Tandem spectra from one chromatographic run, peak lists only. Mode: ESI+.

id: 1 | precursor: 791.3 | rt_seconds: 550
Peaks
229.0   3
286.0   6
365.0   4
383.0   100
384.0   16
408.1   8
511.6   4
530.2   72
531.2   12
562.1   9
563.1   4
677.3   4
772.3   12
773.3   4

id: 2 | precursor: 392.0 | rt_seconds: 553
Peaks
112.5   2
148.2   2
149.0   100
150.0   7
166.7   49
260.5   10
261.5   3
278.7   41
279.8   9

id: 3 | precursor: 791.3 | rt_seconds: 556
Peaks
228.9   4
285.8   4
336.9   3
383.1   100
384.0   11
408.0   7
530.1   55
531.1   11
561.9   9
563.0   4
627.2   10
659.2   3
677.2   4
772.3   7

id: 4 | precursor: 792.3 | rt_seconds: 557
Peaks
383.1   100
384.1   80
385.0   7
408.1   8
409.1   8
513.1   8
530.2   35
531.2   60
532.2   14
563.2   24
627.9   8
773.3   12
774.4   13
790.6   7

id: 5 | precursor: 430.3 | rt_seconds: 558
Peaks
278.1   21
358.3   28
373.3   11
378.4   53
381.3   72
397.6   100
412.5   5
421.4   52
430.0   20

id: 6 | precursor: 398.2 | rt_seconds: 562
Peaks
170.0   55
227.2   28
254.8   37
282.7   100
291.9   28
292.9   63
298.9   34
324.6   72
330.7   32
343.5   58
350.4   55
370.8   76
380.5   71
389.9   33

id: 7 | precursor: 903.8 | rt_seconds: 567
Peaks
439.9   51
503.2   26
524.0   22
551.2   26
674.1   54
675.1   23
705.0   33
786.4   15
789.1   100
803.2   22
845.7   64
849.6   16
883.6   57
902.0   99

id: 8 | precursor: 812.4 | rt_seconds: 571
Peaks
405.1   10
430.0   11
552.1   37
681.2   6
699.4   100
700.3   50
738.3   5
765.8   5
768.8   7
787.1   6
794.0   7
795.0   17
795.8   7
812.4   87

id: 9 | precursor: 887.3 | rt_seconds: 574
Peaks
336.9   25
364.9   100
480.1   68
484.2   13
500.3   11
528.1   31
562.2   22
627.1   33
744.1   28
745.2   15
772.3   73
773.2   14
868.1   16
869.1   14

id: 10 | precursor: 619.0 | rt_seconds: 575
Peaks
244.1   16
244.8   13
282.7   8
294.2   18
345.3   21
389.0   13
390.8   12
486.8   30
487.6   10
555.1   37
571.1   17
584.9   6
590.0   42
601.2   100

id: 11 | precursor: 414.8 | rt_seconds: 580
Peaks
119.2   5
276.4   5
333.2   9
334.1   5
345.6   8
358.3   100
362.7   4
380.3   10
392.5   7
395.8   6
397.0   5
405.9   5
406.8   5
408.0   5

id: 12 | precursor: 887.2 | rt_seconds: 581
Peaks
337.0   11
365.0   41
480.0   59
481.2   11
484.1   9
512.2   13
609.3   13
627.1   17
652.3   6
724.0   11
744.1   29
745.2   7
772.3   100
773.1   10

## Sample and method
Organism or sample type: Pseudomonas aeruginosa
Instrument: LCQ Advantage
Sample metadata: treatment: taurolithocholic acid (TLCA); strain: PA14
Title: Biofilm inhibitor taurolithocholic acid alters colony morphology, specialized metabolism, and virulence of Pseudomonas aeruginosa
Keywords: Bile acids, biofilms, taurolithocholic acid
Repository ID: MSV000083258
